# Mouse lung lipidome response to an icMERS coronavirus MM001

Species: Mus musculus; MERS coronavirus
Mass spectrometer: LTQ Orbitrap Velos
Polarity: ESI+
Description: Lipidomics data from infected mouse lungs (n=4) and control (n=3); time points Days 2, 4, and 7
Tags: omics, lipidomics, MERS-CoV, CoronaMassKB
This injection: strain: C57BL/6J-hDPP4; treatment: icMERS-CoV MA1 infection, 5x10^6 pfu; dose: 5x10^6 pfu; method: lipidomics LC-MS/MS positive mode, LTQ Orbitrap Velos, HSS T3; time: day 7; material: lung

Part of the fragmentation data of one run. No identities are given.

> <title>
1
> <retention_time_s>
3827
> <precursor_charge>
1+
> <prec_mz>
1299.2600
      Mass norm. int.
  574.1898         28
  672.6265         35
  689.7610         23
  692.7792         23
  700.7850         23
  717.1498         32
  915.0947         25
 1281.0713        100
 1282.3374         55
 1290.6774         28
END

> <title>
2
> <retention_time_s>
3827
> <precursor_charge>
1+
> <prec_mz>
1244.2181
      Mass norm. int.
  609.4470          7
  622.8046         16
  633.6710          7
  835.0122         20
  835.9772        100
  836.7527         13
  928.0746         16
 1184.0524          9
 1226.2034         24
 1227.1512          6
END

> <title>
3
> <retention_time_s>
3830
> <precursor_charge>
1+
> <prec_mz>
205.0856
      Mass norm. int.
  163.9684        100
END

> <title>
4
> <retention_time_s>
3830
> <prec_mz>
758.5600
      Mass norm. int.
  184.0724        100
  281.1100         20
  364.3326         22
  390.3662         12
  392.3717         67
  420.4182         43
  429.1787         13
  503.1085         23
  617.6833          7
  740.8011         28
END

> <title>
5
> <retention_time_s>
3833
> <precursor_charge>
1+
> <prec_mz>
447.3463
      Mass norm. int.
  141.1474         60
  149.0919          3
  287.7781          3
  289.1757        100
  307.2695         28
END

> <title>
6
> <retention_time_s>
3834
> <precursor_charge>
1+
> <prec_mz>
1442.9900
      Mass norm. int.
  764.5482         40
  792.8837         37
 1082.7170         36
 1241.6899         49
 1285.5244         57
 1325.8386         39
 1383.3529         39
 1407.3612         52
 1424.3594         96
 1425.3488        100
END

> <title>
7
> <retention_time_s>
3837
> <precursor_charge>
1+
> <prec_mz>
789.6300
      Mass norm. int.
  184.0808        100
  185.0489         14
  770.9130          2
  771.8198          7
END

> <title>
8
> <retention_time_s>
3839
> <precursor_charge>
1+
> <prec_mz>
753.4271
      Mass norm. int.
  340.0241         16
  361.3861         14
  362.4081         32
  379.4407         33
  380.4553        100
  453.4879         16
  481.5245         18
  579.7350         16
  613.7490         31
  737.3853         71
END

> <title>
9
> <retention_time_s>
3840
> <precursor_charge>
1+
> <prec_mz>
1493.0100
      Mass norm. int.
  732.7367         37
  734.6345         89
  758.5848         62
  815.9161         51
  824.8827         40
  919.6396         44
 1210.5261         33
 1291.3275         39
 1474.8250        100
 1475.5989         41
END

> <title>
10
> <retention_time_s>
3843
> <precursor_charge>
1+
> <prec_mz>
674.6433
      Mass norm. int.
  638.8879          3
  656.8036        100
  657.7010         13
END

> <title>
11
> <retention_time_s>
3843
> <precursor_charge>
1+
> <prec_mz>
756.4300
      Mass norm. int.
  342.0756         18
  380.4521        100
  382.4667         33
  390.3892         10
  573.5789          9
  615.7438          9
  697.6251         74
  737.7662          9
  738.8661         27
  739.5956         67
END

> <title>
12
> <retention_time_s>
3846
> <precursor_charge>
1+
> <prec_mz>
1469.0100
      Mass norm. int.
  734.8831        100
  840.6201         34
  869.5645         49
  895.8114         36
 1157.9856         38
 1165.4189         34
 1399.2483         40
 1400.5841         59
 1433.6042         49
 1450.8832         29
END

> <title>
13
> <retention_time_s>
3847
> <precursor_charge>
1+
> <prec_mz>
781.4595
      Mass norm. int.
  389.4046         32
  390.4561         35
  392.4032        100
  393.4247         71
  420.4483         29
  421.4609         22
  640.8384         44
  656.8042         41
  722.6964         32
  763.7860         52
END

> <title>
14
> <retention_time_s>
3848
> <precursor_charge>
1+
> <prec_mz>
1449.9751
      Mass norm. int.
  599.7473         76
  625.7231         34
  688.8005         29
  874.3337         34
 1138.1837         43
 1390.5663         32
 1406.8479         35
 1431.1432         34
 1432.2096        100
 1433.2206         61
END

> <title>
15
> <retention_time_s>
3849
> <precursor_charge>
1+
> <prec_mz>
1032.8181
      Mass norm. int.
  406.3633         96
  408.9016         33
  448.3689         43
  623.7709         22
  625.2117         23
  625.8137         41
  626.9384         23
  627.8602         31
  629.8042         42
 1015.0035        100
END

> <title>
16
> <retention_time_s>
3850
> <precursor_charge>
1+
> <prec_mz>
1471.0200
      Mass norm. int.
  599.7520         31
  600.6510         28
  734.7789         33
  847.7607         49
  873.7622        100
  874.5513         29
  896.6947         36
  898.7378         36
 1452.7325         31
 1453.3834         31
END

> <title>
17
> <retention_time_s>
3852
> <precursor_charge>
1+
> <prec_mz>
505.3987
      Mass norm. int.
  123.0624          5
  253.1938         10
  367.8307          4
  403.4076          4
  445.7617          4
  459.7269          8
  473.3728          5
  475.0563          4
  487.6907        100
  496.3452         11
END

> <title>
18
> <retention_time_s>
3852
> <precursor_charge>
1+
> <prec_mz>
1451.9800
      Mass norm. int.
  600.5264         43
  644.8048         24
 1149.5780         30
 1172.1951         39
 1184.3217         29
 1189.9567         27
 1200.9531         31
 1298.4677         25
 1392.3501         39
 1434.1361        100
END

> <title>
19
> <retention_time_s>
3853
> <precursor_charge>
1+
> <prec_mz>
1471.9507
      Mass norm. int.
   95.0857          6
  109.1013          5
  123.1170          3
  195.0029          3
  256.9586         10
  263.2371          7
  274.9692        100
  275.9724          3
  599.5030         55
  600.5065         35
END

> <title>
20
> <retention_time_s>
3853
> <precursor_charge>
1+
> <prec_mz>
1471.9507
      Mass norm. int.
  599.6425         30
  600.6404         13
  855.6309          5
  856.6931          2
  873.6727        100
  874.5892         40
  875.3156          2
END

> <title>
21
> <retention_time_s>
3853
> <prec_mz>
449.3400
      Mass norm. int.
  142.1604         40
  289.2399         36
  290.2144        100
  291.2057         76
  308.3169         22
  309.2841         19
  419.4338         27
  420.1771         24
  431.4832         68
  432.3902         21
END

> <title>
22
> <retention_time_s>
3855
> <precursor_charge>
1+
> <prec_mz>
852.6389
      Mass norm. int.
   91.0545          2
   95.0857          3
  119.0856          2
  124.9999          2
  184.0733        100
  203.1793          3
  330.2794          2
  425.3993         18
  711.6288         21
END

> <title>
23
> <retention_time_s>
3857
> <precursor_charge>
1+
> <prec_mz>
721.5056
      Mass norm. int.
  184.1086        100
  185.0423         13
  580.5630          8
  594.5997         10
  623.6780          5
  661.7708          3
  685.8208          3
  702.8416         12
  703.8419         13
  704.7980          8
END

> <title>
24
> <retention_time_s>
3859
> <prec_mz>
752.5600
      Mass norm. int.
  340.2287          3
  361.4116         27
  364.3436         56
  389.3663         29
  390.4728          9
  392.4521        100
  393.3759          3
  438.4294          5
  611.6727         15
  734.8237         28
END

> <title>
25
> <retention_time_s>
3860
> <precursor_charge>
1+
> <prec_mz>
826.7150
      Mass norm. int.
  184.0717        100
  185.0422          5
  641.7067          6
  646.8970          9
  685.7393         69
  767.7151         36
  768.7166          6
  783.7635          9
  797.2241          6
  808.8577         77
END

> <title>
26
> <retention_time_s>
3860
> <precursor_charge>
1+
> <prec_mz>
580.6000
      Mass norm. int.
  123.1263          5
  167.1518          6
  239.2928          6
  454.4144          9
  527.6712         15
  534.6971         31
  545.7235        100
  546.3646          5
  562.7542         51
  563.6678         67
END

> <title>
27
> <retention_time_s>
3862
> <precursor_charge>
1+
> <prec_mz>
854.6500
      Mass norm. int.
   95.0855          3
  124.9998          3
  162.9557          4
  184.0732        100
  185.0768         15
  186.0780          6
  425.3996          5
  426.4025          8
  427.4058          6
  713.6387         23
END

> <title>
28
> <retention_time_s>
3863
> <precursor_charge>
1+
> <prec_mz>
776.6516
      Mass norm. int.
  184.0900         88
  185.0903          4
  385.3575         34
  387.4739          4
  388.3368          5
  390.3431         11
  392.3838        100
  635.7048         20
  652.7336         12
  758.7206         23
END

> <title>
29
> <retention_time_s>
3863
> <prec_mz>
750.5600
      Mass norm. int.
  184.0732        100
  185.0767         23
  186.0776          8
  361.2738         40
  364.2622          8
  387.2894         45
  390.2771         12
  579.3591          8
  626.5837         13
  705.4993         24
END

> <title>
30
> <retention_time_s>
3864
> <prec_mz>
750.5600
      Mass norm. int.
  184.1355         18
  361.3482         20
  364.3470         61
  365.4022         10
  387.4169         21
  390.3936        100
  609.6146         15
  626.8011         15
  705.7363         46
  732.7695         40
END

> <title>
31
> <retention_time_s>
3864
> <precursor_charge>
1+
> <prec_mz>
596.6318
      Mass norm. int.
  300.3728         32
  578.7376        100
  579.6961         81
END

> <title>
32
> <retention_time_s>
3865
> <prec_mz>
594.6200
      Mass norm. int.
  239.2650         36
  267.3065         63
  295.3438         68
  309.3547         10
  310.3689         17
  323.3990         41
  356.4149          7
  559.6569          8
  576.6700        100
  577.6614         53
END

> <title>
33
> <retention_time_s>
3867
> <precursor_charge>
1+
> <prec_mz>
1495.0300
      Mass norm. int.
  599.6786         17
  734.7839         17
  741.6456         23
  759.8939         21
  760.7280         24
  877.6101         51
  878.6746         38
  895.6113        100
  896.6835         94
 1477.3119         33
END

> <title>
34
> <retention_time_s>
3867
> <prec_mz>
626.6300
      Mass norm. int.
  608.7024        100
  609.4445          4
END

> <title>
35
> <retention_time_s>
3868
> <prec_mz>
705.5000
      Mass norm. int.
  184.0732         16
  185.0768          1
  327.0783          4
  453.2188         20
  579.3598         62
  705.5007        100
END

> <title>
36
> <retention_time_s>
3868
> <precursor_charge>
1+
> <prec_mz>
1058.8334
      Mass norm. int.
  184.0738         34
  429.2874         45
  430.2919         28
  431.3027        100
  432.3077         50
  447.2995         24
  457.3192         23
  475.3299         45
  476.3315         21
 1040.8262         21
END

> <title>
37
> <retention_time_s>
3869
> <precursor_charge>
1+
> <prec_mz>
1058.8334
      Mass norm. int.
  430.4912          5
  431.3992         24
  432.4962         18
  447.3329         10
  448.4148          9
  475.4070         15
  476.4718         15
  651.6227          6
 1040.9924        100
 1041.9913          6
END

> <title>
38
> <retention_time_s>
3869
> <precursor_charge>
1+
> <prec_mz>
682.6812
      Mass norm. int.
  383.3757         53
  465.4602         18
  521.6171         30
  551.7433         22
  595.6179         10
  624.6212         35
  626.5859         18
  647.7147         12
  664.6812        100
  665.6636         49
END

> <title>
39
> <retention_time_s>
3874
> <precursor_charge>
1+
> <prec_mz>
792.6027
      Mass norm. int.
   95.0857          3
  184.0732        100
  185.0769         14
  186.0778          7
  252.2684          3
  264.2684         24
  651.5331         17
END

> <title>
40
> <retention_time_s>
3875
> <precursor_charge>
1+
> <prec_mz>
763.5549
      Mass norm. int.
  184.0732        100
  185.0768         21
  186.0776         10
  640.5977          5
END

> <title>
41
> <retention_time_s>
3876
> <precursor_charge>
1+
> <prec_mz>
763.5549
      Mass norm. int.
  184.0215        100
  185.0086         25
  186.0328          8
  623.5886         56
  640.7028         20
  705.4395          7
  745.9740          6
  746.8212         13
  755.0824          7
  755.9468          5
END

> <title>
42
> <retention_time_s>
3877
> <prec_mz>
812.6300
      Mass norm. int.
  184.1062        100
  185.0619         14
  627.7184         34
  629.5970          2
  671.7886         37
  752.9662          4
  753.7567         16
  756.8260          3
  794.0366          2
  794.9034         21
END

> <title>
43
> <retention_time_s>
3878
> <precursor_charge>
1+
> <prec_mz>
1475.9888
      Mass norm. int.
  600.5961         19
  601.7599         40
  602.7197         17
  873.6127         23
  874.5806         56
  875.5710         75
  876.6228        100
  877.5769         36
  901.7469         17
 1458.3834         37
END

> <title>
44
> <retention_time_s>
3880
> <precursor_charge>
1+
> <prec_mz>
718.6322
      Mass norm. int.
  184.0625          7
  341.3558         14
  417.4261         15
  577.6500         12
  603.6202          3
  683.7561         20
  701.1301          7
  701.7690        100
END

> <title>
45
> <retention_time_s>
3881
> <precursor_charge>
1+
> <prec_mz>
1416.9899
      Mass norm. int.
  641.5020         23
  642.4902         17
  820.7158         16
  879.8077         30
  880.7999         25
  881.8145         21
 1357.6119         27
 1358.3822         34
 1398.4086        100
 1399.4340         90
END

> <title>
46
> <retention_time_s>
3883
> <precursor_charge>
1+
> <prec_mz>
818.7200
      Mass norm. int.
  184.0689        100
  185.0869         18
  186.0555          4
  633.7400          2
  800.9598         17
END

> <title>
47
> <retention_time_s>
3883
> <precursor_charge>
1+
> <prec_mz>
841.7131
      Mass norm. int.
  184.0527        100
  656.7021         17
  781.7996          7
  782.7455         22
  823.8237         32
  832.5963          2
END

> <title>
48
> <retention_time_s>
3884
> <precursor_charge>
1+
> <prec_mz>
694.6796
      Mass norm. int.
  579.7594          9
  618.7477         10
  634.6926          2
  636.6526         36
  648.9476          3
  658.7358          6
  659.7281          6
  675.9249          6
  676.8060        100
  677.7908         50
END

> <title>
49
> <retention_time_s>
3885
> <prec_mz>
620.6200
      Mass norm. int.
  266.3298         15
  282.3481          2
  283.3433          4
  590.7723         14
  592.8740          2
  600.8455          2
  601.9715          9
  602.7696        100
  603.4271          5
END

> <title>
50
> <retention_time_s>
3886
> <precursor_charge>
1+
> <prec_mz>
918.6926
      Mass norm. int.
  608.6772         18
  733.7440         36
  787.8364         22
  858.8135         33
  859.7955         24
  860.8948         22
  883.7894         29
  899.9200         42
  900.8607        100
  901.9370         31
END

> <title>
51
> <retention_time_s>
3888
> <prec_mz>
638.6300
      Mass norm. int.
   95.0855          5
   97.1013          5
  111.1174          5
  184.0726          6
  283.2630         90
  300.3259         24
  311.2941        100
  339.3219          7
  580.3067          6
  620.6268         18
END

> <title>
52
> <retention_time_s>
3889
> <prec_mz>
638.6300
      Mass norm. int.
  283.3053         33
  311.3494         33
  339.3719          7
  341.3689          6
  382.4203          6
  578.6125          7
  580.4540         14
  603.6747         11
  620.6847        100
  621.6158         33
END

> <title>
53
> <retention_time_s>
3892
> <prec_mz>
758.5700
      Mass norm. int.
  184.1068        100
  281.0993          7
  364.3475          7
  367.4528          7
  392.3706         26
  420.4462          9
  503.2524          9
  617.8287          7
  740.0511          7
  740.8430         17
END

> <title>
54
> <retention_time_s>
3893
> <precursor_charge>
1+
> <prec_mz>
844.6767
      Mass norm. int.
  184.1013        100
  185.0628         21
  660.6963         14
  704.8346          2
  786.9031          3
  827.1121          3
  827.9255          9
  837.0518          7
END

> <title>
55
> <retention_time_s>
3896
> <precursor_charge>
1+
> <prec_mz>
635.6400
      Mass norm. int.
  245.1530         34
  301.2512         21
  313.3170         28
  523.4557         14
  575.6324         12
  579.6161         48
  603.7951         18
  617.1362         17
  617.8214         74
  618.6973        100
END

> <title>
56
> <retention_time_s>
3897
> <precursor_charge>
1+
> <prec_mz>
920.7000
      Mass norm. int.
  735.7596        100
  789.8082         36
  803.0156          9
  860.7830         24
  861.7699         14
  862.6094         11
  885.9021          8
  902.0312         22
  902.9337         43
  903.8177         14
END

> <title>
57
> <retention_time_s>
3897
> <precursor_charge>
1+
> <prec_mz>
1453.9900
      Mass norm. int.
  601.9216         22
  602.5485         27
  646.7656         26
  813.9473         26
  826.5812         28
  877.9182         22
 1045.8480         24
 1394.5726         29
 1435.7455         82
 1436.3457        100
END

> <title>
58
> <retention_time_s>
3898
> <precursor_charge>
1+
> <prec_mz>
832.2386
      Mass norm. int.
  149.0449         35
  184.0732         33
  221.0841         40
  239.0947         19
  281.0512         33
  285.0097         25
  299.0618         43
  355.0699        100
  359.0284         27
  415.0369         23
END

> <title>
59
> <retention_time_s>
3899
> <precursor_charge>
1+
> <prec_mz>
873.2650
      Mass norm. int.
  151.8115          4
  152.0703          4
  184.0731        100
  185.0769         19
  186.0766          6
  214.8055          4
  274.9677         17
  329.9185          4
  599.4986          6
  632.8479          4
END

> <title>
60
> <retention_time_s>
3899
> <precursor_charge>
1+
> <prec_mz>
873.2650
      Mass norm. int.
  184.1155         17
  275.1630          9
  599.6901        100
  687.8379         23
  688.8698         47
  798.2274          6
  813.9664         11
  815.0172         10
  854.9557         33
  855.9802         26
END

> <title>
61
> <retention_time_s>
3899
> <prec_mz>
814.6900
      Mass norm. int.
  184.0742        100
  185.0697         13
  629.7225          4
  796.8528         24
END

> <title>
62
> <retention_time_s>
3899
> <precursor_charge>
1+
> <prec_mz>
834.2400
      Mass norm. int.
  149.0447         55
  184.0730         91
  221.0840         64
  239.0945         31
  281.0508         37
  285.0094         33
  299.0616         58
  355.0696        100
  356.0704         51
  357.0673         71
END

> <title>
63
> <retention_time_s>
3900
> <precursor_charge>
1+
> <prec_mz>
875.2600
      Mass norm. int.
  601.7269        100
  689.8625         27
  690.8799         41
  733.8324         17
  734.8207         13
  815.8489         26
  816.7826         20
  831.8054         15
  857.0973         12
  857.8784         18
END

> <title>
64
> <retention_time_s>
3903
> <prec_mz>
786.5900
      Mass norm. int.
  184.0904         72
  364.3209          9
  367.3909          4
  392.3694        100
  395.4507         30
  420.4221         20
  423.4683          4
  645.7501          6
  767.9153          3
  768.7949         23
END

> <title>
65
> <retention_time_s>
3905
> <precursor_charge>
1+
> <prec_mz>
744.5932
      Mass norm. int.
  184.0784         12
  389.4108          2
  395.4245          5
  603.6302        100
  709.7104          6
  725.9254          2
  726.7904          9
  727.7310         44
END

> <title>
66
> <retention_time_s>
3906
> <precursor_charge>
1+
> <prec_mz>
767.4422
      Mass norm. int.
  184.0407         11
  340.1620         16
  375.4263         35
  393.4377        100
  586.7277         13
  626.7463         29
  650.8694         11
  711.6957         10
  750.0026         36
  750.6461         29
END

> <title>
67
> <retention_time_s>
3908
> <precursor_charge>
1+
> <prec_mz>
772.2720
      Mass norm. int.
  149.0449         57
  167.0554         14
  184.0732         74
  221.0841        100
  225.0427         73
  239.0947         50
  281.0511         30
  295.1031         24
  299.0618         41
  355.0697         10
END

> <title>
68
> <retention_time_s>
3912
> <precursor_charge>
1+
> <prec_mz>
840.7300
      Mass norm. int.
  124.9997          2
  146.9818         11
  184.0732        100
  185.0770          6
  656.6264          3
  657.6345         25
  781.6262         17
END

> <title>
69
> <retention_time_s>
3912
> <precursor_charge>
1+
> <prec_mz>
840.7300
      Mass norm. int.
  184.1259         12
  655.7074         49
  657.6464          4
  660.8751          3
  699.8527          3
  780.8270          9
  781.8026        100
  793.6412          2
  822.8827         27
  823.9287          2
END

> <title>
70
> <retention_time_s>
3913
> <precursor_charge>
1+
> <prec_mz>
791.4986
      Mass norm. int.
  184.0622         86
  322.0313         15
  417.4855         44
  435.5062        100
  606.7062         41
  649.6206         11
  650.6365         19
  772.8470         12
  773.9856         24
  774.6830         22
END

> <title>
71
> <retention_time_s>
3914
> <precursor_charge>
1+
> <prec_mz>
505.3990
      Mass norm. int.
  151.1688         13
  323.3561         11
  375.4197          7
  407.6968         11
  421.6828         18
  449.6978         15
  469.6737          8
  487.6881        100
  488.5733         47
  497.0771         13
END

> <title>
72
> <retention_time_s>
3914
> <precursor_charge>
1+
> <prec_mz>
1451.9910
      Mass norm. int.
  601.7068         48
  784.9119         39
  795.8555         41
  827.9584         50
  851.4971         71
  876.7366         90
  877.5859         49
 1113.7250         51
 1354.3251         68
 1434.0640        100
END

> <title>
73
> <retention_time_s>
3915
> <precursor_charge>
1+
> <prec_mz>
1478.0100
      Mass norm. int.
  602.6418         39
  873.7391         22
  874.6396         61
  875.5920         68
  876.6758        100
  877.6067         91
  878.6666         41
  879.6442         27
 1460.1476         31
 1477.9888         23
END

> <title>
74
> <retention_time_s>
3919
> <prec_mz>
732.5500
      Mass norm. int.
  184.1129        100
  185.0916          2
  393.3705          3
  591.6995          9
  605.4816          3
  619.5129          3
  634.7769          3
  713.8480          9
  714.8385         11
  715.7881          5
END

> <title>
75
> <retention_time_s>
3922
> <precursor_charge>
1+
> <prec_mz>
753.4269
      Mass norm. int.
  361.3909         38
  362.4195         24
  364.3931         85
  365.3553         54
  390.4325         35
  392.3986        100
  393.4144         83
  622.8430         25
  735.8099         78
  736.6022         39
END

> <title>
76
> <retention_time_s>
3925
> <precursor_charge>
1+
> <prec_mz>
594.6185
      Mass norm. int.
  239.2453         22
  254.3091         15
  267.2727         77
  272.3195         14
  295.3181         85
  300.3481         14
  323.3575         54
  328.3801         17
  576.7140        100
  577.6382         39
END

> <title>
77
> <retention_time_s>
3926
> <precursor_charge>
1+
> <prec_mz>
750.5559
      Mass norm. int.
  184.0405         13
  361.3275         24
  364.2969         62
  365.3199          8
  387.4222         23
  390.3096        100
  609.7292         15
  626.7219         16
  732.7480         39
  733.7622         10
END

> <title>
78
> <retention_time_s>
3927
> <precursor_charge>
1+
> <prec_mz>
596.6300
      Mass norm. int.
  173.0862         10
  201.1047         37
  268.3359         14
  295.3516         10
  297.3118          7
  323.3694          9
  561.7615         16
  577.9148         12
  578.7915         66
  579.7051        100
END

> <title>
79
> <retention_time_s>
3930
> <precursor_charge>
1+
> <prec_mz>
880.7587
      Mass norm. int.
  505.4822         12
  510.6723          7
  551.5820         58
  589.5773         77
  607.5804         50
  739.7761        100
  827.8320         14
  845.8053         46
  862.9410          8
  863.8727         37
END

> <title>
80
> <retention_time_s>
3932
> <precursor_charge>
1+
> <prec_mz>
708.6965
      Mass norm. int.
  407.4111         16
  603.7144         31
  621.8664         18
  632.8154         60
  650.6779        100
  652.7147         29
  663.6156         91
  673.7795         22
  690.7228         39
  691.7156         73
END

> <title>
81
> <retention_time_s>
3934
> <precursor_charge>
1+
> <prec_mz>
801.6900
      Mass norm. int.
  184.1148        100
  185.1232          3
  660.7496         16
  783.8507         35
  784.9047          2
END

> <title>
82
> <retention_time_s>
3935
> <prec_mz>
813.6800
      Mass norm. int.
  184.0665        100
  184.7965         13
  393.3967          2
  628.6916          3
  795.8308         30
END

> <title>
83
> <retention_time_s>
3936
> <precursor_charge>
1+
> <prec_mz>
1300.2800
      Mass norm. int.
  522.5828         63
  649.6436         67
  667.8737         70
  715.7069         75
  917.2063         86
 1054.1797         60
 1240.5881         59
 1261.1702         68
 1282.2130        100
 1291.7363         62
END

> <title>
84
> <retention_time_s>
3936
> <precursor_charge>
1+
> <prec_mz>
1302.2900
      Mass norm. int.
  651.1978         23
  676.7362         34
  691.6099         26
  694.4987         36
  702.5636         27
  703.5568         24
  919.7153         30
 1258.4115         29
 1284.2312        100
 1285.1610         28
END

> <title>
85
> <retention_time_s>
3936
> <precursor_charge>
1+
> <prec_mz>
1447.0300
      Mass norm. int.
  814.0286         25
  819.5688         30
  847.7623         39
  848.7645         43
  874.5839         28
 1160.3253         33
 1329.5204         27
 1387.6697         54
 1416.7734         29
 1429.3933        100
END

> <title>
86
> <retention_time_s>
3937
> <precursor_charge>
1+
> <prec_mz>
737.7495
      Mass norm. int.
  125.0002          2
  184.0732        100
  185.0770         37
  186.0775         26
  187.0811          4
  681.5395          2
END

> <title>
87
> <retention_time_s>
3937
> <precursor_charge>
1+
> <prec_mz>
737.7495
      Mass norm. int.
  184.0603         83
  185.0334         39
  186.1276         20
  650.7501         48
  677.6510         19
  679.7174         22
  681.6949         52
  702.7028         56
  719.7073        100
  720.7172         44
END

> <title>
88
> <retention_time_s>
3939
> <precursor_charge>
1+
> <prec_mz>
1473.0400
      Mass norm. int.
  599.6180         28
  600.7054         28
  853.5540         22
  855.6053         22
  871.5930         42
  873.7355        100
  874.7188         91
  880.6001         24
  898.7290         33
 1454.5232         30
END

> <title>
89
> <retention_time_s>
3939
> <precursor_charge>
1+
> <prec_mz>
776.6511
      Mass norm. int.
  184.0860         89
  385.3200         30
  390.3389          8
  392.3546        100
  635.6854          9
  652.7043         10
  716.7244         12
  757.9087          7
  758.7472         66
  759.8737          6
END

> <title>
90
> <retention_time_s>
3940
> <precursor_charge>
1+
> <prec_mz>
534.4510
      Mass norm. int.
  268.2929         28
  296.3420         12
  458.2854          8
  460.6859          5
  498.5181         12
  499.4901          8
  515.6275          8
  516.5955        100
  517.4949         41
  525.7508          5
END

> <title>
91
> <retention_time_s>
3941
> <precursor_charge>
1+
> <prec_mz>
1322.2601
      Mass norm. int.
  668.5094          9
  672.7922        100
  694.9323          9
  695.7302         11
  715.6664          9
  739.6802          9
  961.7825         10
 1262.2302         11
 1286.3798         10
 1304.3171         50
END

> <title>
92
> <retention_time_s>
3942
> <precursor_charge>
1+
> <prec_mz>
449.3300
      Mass norm. int.
  141.1718         74
  289.2600         30
  290.2829        100
  291.2396         84
  307.7070          8
  308.3498         19
  309.3365         32
  390.4514         12
  393.2621          9
  432.3930         23
END

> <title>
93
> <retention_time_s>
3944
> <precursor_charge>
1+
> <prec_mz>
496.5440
      Mass norm. int.
  440.3584         63
  479.6868        100
END

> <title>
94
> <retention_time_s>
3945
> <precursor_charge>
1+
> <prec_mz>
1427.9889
      Mass norm. int.
  777.9427         30
  801.8075         34
  851.6770         26
 1068.1947         26
 1157.3473         22
 1368.3135         22
 1392.3993         23
 1396.2949         49
 1409.6635         42
 1410.3658        100
END

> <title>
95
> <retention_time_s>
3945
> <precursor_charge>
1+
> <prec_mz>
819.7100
      Mass norm. int.
  184.0407        100
  185.0204         21
  186.0287          5
  801.1477          2
  801.8646         12
END

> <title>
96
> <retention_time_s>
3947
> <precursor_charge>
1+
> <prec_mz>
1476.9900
      Mass norm. int.
   95.0857          7
  109.1013          4
  256.9589         13
  263.2371          4
  265.2530          5
  274.9694        100
  275.9728          4
  601.5191         44
  602.5228         36
  603.5341          5
END

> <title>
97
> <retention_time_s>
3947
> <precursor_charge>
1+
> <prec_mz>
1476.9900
      Mass norm. int.
  601.7067         34
  602.6646         14
  603.6863          4
  857.6685          5
  873.6649         11
  874.9928         11
  875.6985        100
  876.6041         47
  877.6145         11
  878.6366          5
END

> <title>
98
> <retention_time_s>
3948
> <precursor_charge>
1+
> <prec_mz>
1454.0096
      Mass norm. int.
  811.9550         19
  845.5851         47
  849.3348         21
  857.7217         19
  907.1733         19
 1066.9816         31
 1096.0050         21
 1326.3427         24
 1438.2501        100
 1439.1917         24
END

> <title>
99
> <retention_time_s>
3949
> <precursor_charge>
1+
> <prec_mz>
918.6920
      Mass norm. int.
  608.6754         24
  733.8223         28
  735.8511         20
  787.8307         32
  858.8068         87
  859.7921        100
  883.9193         29
  900.2277         38
  900.9437         75
  901.8234         30
END

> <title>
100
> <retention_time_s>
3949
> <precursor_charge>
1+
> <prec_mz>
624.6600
      Mass norm. int.
  337.3716         12
  605.8498         11
  606.8063        100
  607.6544         36
END

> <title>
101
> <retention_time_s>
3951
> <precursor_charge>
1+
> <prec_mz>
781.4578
      Mass norm. int.
  340.0451         15
  389.4284         37
  392.3565          3
  393.4330          2
  407.4260        100
  762.9307          3
  764.3158         38
END

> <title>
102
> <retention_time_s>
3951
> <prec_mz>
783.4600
      Mass norm. int.
  184.1056         56
  342.1041         18
  389.4641         37
  407.4649        100
  409.4789         85
  642.8151         29
  723.6573         30
  724.7072         18
  766.0176         59
  766.7125         56
END

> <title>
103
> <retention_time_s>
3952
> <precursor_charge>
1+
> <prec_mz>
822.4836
      Mass norm. int.
  184.1178         97
  642.7299         43
  660.9653         20
  681.7581        100
  762.9963         14
  763.7483         67
  779.7362         13
  804.3021         19
  804.9235         46
  805.9154         14
END

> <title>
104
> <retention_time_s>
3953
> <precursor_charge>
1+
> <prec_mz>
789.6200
      Mass norm. int.
  184.0673        100
  185.0599         11
  648.8372          8
  770.8663          4
  771.8271          8
END

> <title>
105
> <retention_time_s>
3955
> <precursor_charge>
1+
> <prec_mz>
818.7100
      Mass norm. int.
  184.0889        100
  185.0447         11
  186.0858          2
  633.7609          3
  800.8417         10
END

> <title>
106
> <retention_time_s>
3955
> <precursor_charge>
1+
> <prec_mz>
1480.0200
      Mass norm. int.
  601.7073         20
  602.7072         34
  603.7180         30
  604.6619         15
  874.6545         14
  875.7908         32
  876.7777         60
  877.6658        100
  878.6724         81
  879.7167         35
END

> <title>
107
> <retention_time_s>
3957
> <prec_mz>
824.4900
      Mass norm. int.
  184.0666         70
  224.1526         13
  551.6746          7
  683.7588        100
  742.8132          6
  764.7565         26
  765.7322         82
  792.9027          7
  805.9086          7
  806.8750         32
END

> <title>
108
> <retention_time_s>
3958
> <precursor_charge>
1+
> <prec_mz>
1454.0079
      Mass norm. int.
  601.6011        100
  854.6377         44
  875.7561         63
  876.7659         63
  877.7416         82
  881.5942         38
 1173.7683         40
 1380.1102         43
 1394.1346         37
 1436.2081         52
END

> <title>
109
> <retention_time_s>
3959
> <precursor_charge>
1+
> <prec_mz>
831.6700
      Mass norm. int.
  124.9998          3
  184.0732        100
  185.0768         17
  186.0774          6
  690.6472         11
END

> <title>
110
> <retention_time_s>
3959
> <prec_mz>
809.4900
      Mass norm. int.
  184.0615         24
  393.3495          6
  420.2849         11
  421.3816         10
  626.5983          6
  668.7969          7
  711.7495         10
  750.7043        100
  791.7952         18
  792.5400          7
END

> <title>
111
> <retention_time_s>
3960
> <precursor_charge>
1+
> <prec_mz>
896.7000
      Mass norm. int.
  184.0746        100
  185.0765         15
  599.6369          5
  689.9052          5
  711.7699         37
  836.8413          7
  853.8293          6
  877.9650          9
  878.9677         25
  879.9493         14
END

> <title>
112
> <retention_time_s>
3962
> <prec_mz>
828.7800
      Mass norm. int.
  184.0811        100
  184.9496          4
  550.7389          2
  687.7449         54
  716.6877          3
  769.2708         15
  770.7191          6
  794.7100          2
  810.9431         24
  811.7322          3
END

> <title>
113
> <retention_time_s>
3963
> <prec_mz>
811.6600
      Mass norm. int.
  184.0704        100
  185.0914          7
  614.7618          3
  628.7141          3
  670.8226          4
  699.8644          4
  751.7771          3
  752.7384         21
  793.2106          3
  793.9374         19
END

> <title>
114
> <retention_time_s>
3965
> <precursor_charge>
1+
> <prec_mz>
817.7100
      Mass norm. int.
  184.0576        100
  185.0410         12
  186.1712          3
  799.8101         18
END

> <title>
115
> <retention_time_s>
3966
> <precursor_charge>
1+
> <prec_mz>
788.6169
      Mass norm. int.
  184.0341        100
  185.0133          8
  603.6382          9
  647.7175         17
  769.8010          3
  770.8247         14
END

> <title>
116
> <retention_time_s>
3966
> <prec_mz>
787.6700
      Mass norm. int.
  184.0546        100
  185.0099          8
  392.3973          3
  393.3160          3
  769.1483          4
  769.9153         21
  787.6676         14
END

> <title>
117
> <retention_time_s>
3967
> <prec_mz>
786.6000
      Mass norm. int.
  184.1067        100
  185.1916          3
  390.3943          3
  392.3942         15
  420.3606          7
  645.8493          3
  727.7738          3
  767.8936          5
  768.8451         14
  769.8789          4
END

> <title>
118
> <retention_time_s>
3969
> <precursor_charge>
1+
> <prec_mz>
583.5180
      Mass norm. int.
  191.2227         11
  267.2985         31
  299.3299         10
  523.6581         19
  525.6123         18
  548.9219          8
  564.7618         16
  565.7381        100
  566.6537         75
  567.6952          7
END
